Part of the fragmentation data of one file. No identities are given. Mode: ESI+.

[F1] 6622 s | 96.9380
peak_mz, I
41.003, 0.270
41.024, 0.026
41.040, 0.074
54.937, 0.050
55.017, 0.259
55.946, 1.000
55.975, 0.030
82.043, 0.270
95.057, 0.045

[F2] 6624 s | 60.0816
peak_mz, I
42.035, 0.024
43.019, 0.123
44.050, 1.000
45.058, 0.324
60.081, 0.098

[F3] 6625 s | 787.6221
peak_mz, I
86.059, 0.027
121.048, 0.009
124.998, 0.022
125.084, 0.011
184.038, 0.020
184.073, 0.103
185.073, 0.028
399.221, 0.010
489.398, 0.009
604.539, 0.045
605.549, 0.010
657.682, 0.014
755.092, 0.009
787.619, 1.000

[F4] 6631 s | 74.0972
peak_mz, I
44.050, 0.287
45.058, 0.042
46.066, 1.000
74.096, 0.172

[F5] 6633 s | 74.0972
peak_mz, I
42.034, 0.021
44.050, 0.378
45.058, 0.048
46.066, 1.000
74.097, 0.247

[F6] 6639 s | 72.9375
peak_mz, I
42.034, 0.024
43.018, 0.097
44.050, 0.029
45.034, 0.233
55.935, 0.965
57.033, 0.021
57.058, 0.020
58.029, 0.041
72.937, 1.000

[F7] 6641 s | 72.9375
peak_mz, I
43.017, 0.019
43.033, 0.026
44.997, 0.019
45.034, 0.194
55.935, 0.925
72.937, 1.000

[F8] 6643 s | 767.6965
peak_mz, I
467.410, 0.627
468.411, 0.834
493.425, 0.494
494.428, 1.000
495.437, 0.206
496.443, 0.162
521.455, 0.098
522.456, 0.215
524.473, 0.111
549.487, 0.093
550.489, 0.251
577.517, 0.226
578.521, 0.689
767.691, 0.160

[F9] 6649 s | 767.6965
peak_mz, I
57.071, 0.095
467.408, 0.497
468.412, 0.835
493.425, 0.494
494.429, 1.000
495.437, 0.092
496.442, 0.234
521.455, 0.107
522.461, 0.214
549.486, 0.133
550.490, 0.199
577.517, 0.200
578.522, 0.610
767.692, 0.239

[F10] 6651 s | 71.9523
peak_mz, I
42.035, 0.071
44.015, 0.012
44.050, 0.229
53.038, 0.025
55.053, 0.032
55.931, 0.006
55.958, 0.108
56.050, 0.209
56.078, 0.006
57.058, 0.027
70.064, 0.044
71.952, 1.000

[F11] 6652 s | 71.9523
peak_mz, I
42.033, 0.032
44.050, 0.222
55.053, 0.055
55.935, 0.187
55.958, 0.052
56.048, 0.010
57.058, 0.187
71.952, 1.000

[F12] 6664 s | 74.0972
peak_mz, I
44.050, 0.326
45.058, 0.058
46.065, 1.000
56.935, 0.020
74.097, 0.225

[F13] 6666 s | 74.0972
peak_mz, I
44.050, 0.280
45.058, 0.042
46.066, 1.000
74.097, 0.144

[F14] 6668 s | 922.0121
peak_mz, I
46.065, 0.391
47.068, 0.018
74.096, 0.010
922.009, 1.000

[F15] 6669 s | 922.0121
peak_mz, I
46.065, 0.436
74.097, 0.012
922.008, 1.000

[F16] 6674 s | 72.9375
peak_mz, I
43.018, 0.029
45.034, 0.115
55.934, 1.000
72.937, 0.863

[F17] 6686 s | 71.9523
peak_mz, I
42.034, 0.036
44.050, 0.358
44.077, 0.013
55.935, 0.147
55.957, 0.141
70.065, 0.022
71.952, 1.000

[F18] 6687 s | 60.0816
peak_mz, I
43.018, 0.037
43.029, 0.029
44.050, 1.000
45.058, 0.307
60.081, 0.122

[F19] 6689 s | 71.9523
peak_mz, I
40.070, 0.011
42.035, 0.112
44.050, 0.255
55.934, 0.145
55.956, 0.021
56.049, 0.053
56.400, 0.017
57.058, 0.121
58.066, 0.023
70.063, 0.007
71.951, 1.000

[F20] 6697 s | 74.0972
peak_mz, I
44.050, 0.296
45.058, 0.064
46.066, 1.000
74.096, 0.172

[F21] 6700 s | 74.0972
peak_mz, I
42.035, 0.034
44.050, 0.270
45.057, 0.049
46.066, 1.000
74.096, 0.208

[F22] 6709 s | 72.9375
peak_mz, I
41.039, 0.049
43.018, 0.034
45.034, 0.153
55.935, 0.748
58.041, 0.028
72.937, 1.000

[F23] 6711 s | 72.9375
peak_mz, I
41.038, 0.049
43.019, 0.038
43.037, 0.040
44.013, 0.025
45.035, 0.321
46.066, 0.028
53.939, 0.042
55.935, 0.831
72.937, 1.000

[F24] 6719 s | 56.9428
peak_mz, I
50.069, 0.029
56.942, 1.000

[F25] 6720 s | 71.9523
peak_mz, I
40.571, 0.019
42.035, 0.045
44.050, 0.114
55.053, 0.011
55.934, 0.011
55.957, 0.060
56.025, 0.032
56.051, 0.033
57.057, 0.103
60.294, 0.049
71.952, 1.000

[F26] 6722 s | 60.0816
peak_mz, I
43.018, 0.070
43.027, 0.039
44.050, 1.000
45.058, 0.156
60.081, 0.173

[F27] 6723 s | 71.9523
peak_mz, I
40.343, 0.029
42.034, 0.228
44.013, 0.053
44.050, 0.110
51.531, 0.027
55.935, 0.285
55.957, 0.176
57.057, 0.029
70.066, 0.038
71.952, 1.000

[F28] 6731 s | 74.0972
peak_mz, I
44.050, 0.218
45.058, 0.075
46.066, 1.000
74.097, 0.213

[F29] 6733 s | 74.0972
peak_mz, I
44.050, 0.368
45.058, 0.057
46.066, 1.000
74.096, 0.166

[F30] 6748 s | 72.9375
peak_mz, I
41.039, 0.054
44.015, 0.017
44.050, 0.033
45.033, 0.191
53.939, 0.022
55.935, 0.710
72.937, 1.000

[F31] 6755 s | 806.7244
peak_mz, I
163.016, 0.053
184.073, 0.118
235.057, 0.049
256.262, 0.029
299.248, 0.035
419.308, 0.028
504.509, 0.028
522.518, 0.049
550.611, 0.027
576.500, 0.041
577.516, 0.047
660.387, 0.029
702.722, 0.029
806.723, 1.000

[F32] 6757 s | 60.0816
peak_mz, I
42.035, 0.023
43.018, 0.081
44.050, 1.000
45.058, 0.214
60.081, 0.150

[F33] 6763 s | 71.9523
peak_mz, I
42.034, 0.045
43.952, 0.027
44.049, 0.043
54.818, 0.020
55.054, 0.024
55.936, 0.006
55.957, 0.152
56.050, 0.168
57.058, 0.030
71.952, 1.000

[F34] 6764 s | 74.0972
peak_mz, I
44.050, 0.425
45.058, 0.041
46.066, 1.000
74.096, 0.182

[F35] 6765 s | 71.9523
peak_mz, I
40.109, 0.013
42.034, 0.453
44.050, 0.171
55.933, 0.024
55.958, 0.235
56.050, 0.055
56.092, 0.015
57.058, 0.146
57.294, 0.010
71.952, 1.000

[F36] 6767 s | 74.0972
peak_mz, I
44.050, 0.314
45.057, 0.054
46.066, 1.000
74.097, 0.162

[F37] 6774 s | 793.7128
peak_mz, I
95.086, 0.062
493.422, 0.085
494.428, 0.092
495.439, 0.562
496.443, 1.000
519.440, 0.435
520.443, 0.916
521.449, 0.073
547.471, 0.087
548.474, 0.222
575.501, 0.307
576.506, 0.787
577.510, 0.106
793.706, 0.285

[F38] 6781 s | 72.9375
peak_mz, I
41.040, 0.019
42.033, 0.042
43.018, 0.039
45.034, 0.132
55.935, 0.737
72.937, 1.000

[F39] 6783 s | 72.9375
peak_mz, I
41.038, 0.076
42.035, 0.029
43.018, 0.021
44.014, 0.041
45.034, 0.260
53.038, 0.023
55.935, 0.847
72.937, 1.000

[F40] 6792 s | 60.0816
peak_mz, I
43.019, 0.075
43.029, 0.046
44.050, 1.000
45.058, 0.645
60.081, 0.120

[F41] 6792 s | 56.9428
peak_mz, I
55.935, 1.000
56.049, 0.211
56.204, 0.018
56.942, 0.427
56.965, 0.113
57.052, 0.022

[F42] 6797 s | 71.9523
peak_mz, I
40.005, 0.012
40.092, 0.011
41.040, 0.115
42.033, 0.095
44.050, 0.198
50.885, 0.018
55.935, 0.247
55.956, 0.175
56.092, 0.018
57.058, 0.054
71.952, 1.000

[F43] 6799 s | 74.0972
peak_mz, I
44.050, 0.245
45.058, 0.076
46.066, 1.000
74.097, 0.240

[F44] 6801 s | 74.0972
peak_mz, I
42.035, 0.023
44.050, 0.316
45.058, 0.025
46.066, 1.000
74.097, 0.192

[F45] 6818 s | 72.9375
peak_mz, I
41.039, 0.149
42.999, 0.016
43.019, 0.023
43.056, 0.026
44.049, 0.049
45.034, 0.081
55.935, 0.778
56.049, 0.030
57.033, 0.021
58.041, 0.019
72.937, 1.000

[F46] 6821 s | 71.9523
peak_mz, I
40.070, 0.011
42.035, 0.075
44.050, 0.396
44.075, 0.011
55.935, 0.096
55.956, 0.136
56.049, 0.119
57.056, 0.075
70.065, 0.050
71.952, 1.000

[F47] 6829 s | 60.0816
peak_mz, I
42.033, 0.033
43.018, 0.089
43.027, 0.051
44.050, 1.000
45.057, 0.201
60.081, 0.178

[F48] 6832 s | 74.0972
peak_mz, I
44.050, 0.463
45.058, 0.033
46.066, 1.000
74.097, 0.285

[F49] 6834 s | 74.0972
peak_mz, I
44.050, 0.301
46.066, 1.000
74.097, 0.167

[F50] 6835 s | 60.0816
peak_mz, I
43.018, 0.145
44.050, 1.000
45.058, 0.296
60.081, 0.230

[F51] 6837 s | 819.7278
peak_mz, I
46.065, 0.396
519.441, 0.527
520.443, 0.866
521.456, 0.366
522.458, 0.474
547.472, 0.714
548.475, 1.000
549.476, 0.104
573.481, 0.138
574.492, 0.303
575.498, 0.171
576.503, 0.393
602.522, 0.369
819.726, 0.419

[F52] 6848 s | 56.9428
peak_mz, I
41.039, 0.116
56.942, 1.000

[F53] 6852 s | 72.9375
peak_mz, I
43.018, 0.070
44.050, 0.073
45.034, 0.245
55.935, 0.873
72.937, 1.000

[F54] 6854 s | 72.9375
peak_mz, I
41.039, 0.030
43.019, 0.060
43.034, 0.027
45.034, 0.227
53.038, 0.034
55.935, 1.000
72.937, 0.828

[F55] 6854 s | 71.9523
peak_mz, I
40.061, 0.013
40.075, 0.026
42.035, 0.005
44.050, 0.256
55.935, 0.084
55.957, 0.196
57.056, 0.049
71.952, 1.000

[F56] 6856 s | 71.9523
peak_mz, I
40.143, 0.016
42.034, 0.047
44.050, 0.110
55.934, 0.061
55.957, 0.040
57.057, 0.104
71.953, 1.000

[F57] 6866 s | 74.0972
peak_mz, I
44.050, 0.425
45.058, 0.063
46.066, 1.000
74.096, 0.214

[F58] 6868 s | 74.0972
peak_mz, I
44.050, 0.368
45.058, 0.039
46.066, 1.000
74.097, 0.155

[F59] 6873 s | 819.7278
peak_mz, I
519.439, 0.316
520.443, 0.623
521.455, 0.561
522.459, 1.000
546.456, 0.116
547.472, 0.123
548.475, 0.255
573.488, 0.128
574.489, 0.264
576.505, 0.105
601.517, 0.213
602.521, 0.673
802.694, 0.087
819.725, 0.414

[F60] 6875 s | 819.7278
peak_mz, I
519.439, 0.324
520.443, 0.647
521.455, 0.569
522.459, 1.000
546.458, 0.138
547.470, 0.131
548.475, 0.256
573.486, 0.087
574.489, 0.243
576.506, 0.143
601.518, 0.188
602.522, 0.623
802.698, 0.102
819.725, 0.404

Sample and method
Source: Homo sapiens
Acquired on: 6545 Q-TOF LC/MS
This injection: dose: 30 uL injection
Title: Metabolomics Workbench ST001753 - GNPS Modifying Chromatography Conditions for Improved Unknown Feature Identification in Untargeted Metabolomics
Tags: GNPS
